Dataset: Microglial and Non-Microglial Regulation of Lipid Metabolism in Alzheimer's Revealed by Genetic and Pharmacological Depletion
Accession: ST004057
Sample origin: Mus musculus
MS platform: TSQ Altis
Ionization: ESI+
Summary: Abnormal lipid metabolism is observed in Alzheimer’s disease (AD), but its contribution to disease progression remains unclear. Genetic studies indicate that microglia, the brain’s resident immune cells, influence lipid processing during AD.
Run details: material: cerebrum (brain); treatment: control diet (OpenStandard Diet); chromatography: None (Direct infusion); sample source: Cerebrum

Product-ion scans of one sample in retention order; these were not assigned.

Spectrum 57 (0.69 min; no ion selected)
> 480.306|28
> 513.250|8
> 626.378|100
> 627.419|42
> 651.470|17
> 680.402|25
> 682.461|9
> 708.472|30
> 709.429|8
> 730.498|9

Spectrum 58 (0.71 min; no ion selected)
> 480.364|26
> 626.346|100
> 627.327|44
> 651.523|14
> 680.479|23
> 681.481|10
> 682.381|10
> 708.493|26
> 709.439|12
> 730.517|9

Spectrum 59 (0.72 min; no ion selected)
> 480.330|22
> 626.362|100
> 627.464|27
> 637.457|7
> 651.488|18
> 680.419|14
> 682.437|9
> 708.513|15
> 730.399|8
> 736.518|8

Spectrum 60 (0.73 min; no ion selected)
> 480.319|34
> 626.402|100
> 627.414|31
> 651.473|17
> 680.439|24
> 682.438|8
> 708.488|19
> 709.399|12
> 736.462|13
> 737.567|12

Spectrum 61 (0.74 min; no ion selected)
> 480.352|27
> 626.379|100
> 627.365|31
> 651.430|14
> 652.401|7
> 680.422|21
> 682.494|8
> 708.447|23
> 709.502|10
> 730.484|7

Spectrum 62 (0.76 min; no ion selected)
> 480.315|28
> 513.223|8
> 626.383|100
> 627.401|31
> 637.477|8
> 651.393|16
> 652.480|11
> 654.279|9
> 680.508|15
> 708.433|14

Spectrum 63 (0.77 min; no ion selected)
> 480.405|27
> 626.463|100
> 627.406|31
> 637.481|10
> 651.486|23
> 652.458|11
> 680.469|21
> 708.510|44
> 709.505|17
> 730.541|14

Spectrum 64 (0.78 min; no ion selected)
> 480.348|34
> 626.370|100
> 627.382|32
> 651.417|12
> 654.373|10
> 680.519|24
> 708.485|28
> 709.484|12
> 730.490|14
> 736.521|9

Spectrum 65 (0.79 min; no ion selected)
> 480.338|33
> 626.387|100
> 627.400|33
> 651.461|13
> 652.488|14
> 680.472|25
> 681.482|16
> 708.483|24
> 709.496|10
> 730.510|13

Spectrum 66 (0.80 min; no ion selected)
> 480.301|23
> 626.400|100
> 627.374|36
> 637.447|8
> 651.453|12
> 652.420|7
> 680.434|16
> 682.477|9
> 708.465|17
> 709.522|8

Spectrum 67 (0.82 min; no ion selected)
> 480.305|25
> 626.400|100
> 627.360|46
> 628.418|12
> 651.469|17
> 654.451|10
> 680.435|25
> 681.445|12
> 708.451|25
> 709.431|11

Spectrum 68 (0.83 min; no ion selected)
> 480.320|23
> 513.209|9
> 626.416|100
> 627.451|33
> 651.427|10
> 654.465|7
> 680.390|17
> 708.438|21
> 730.454|10
> 736.539|7
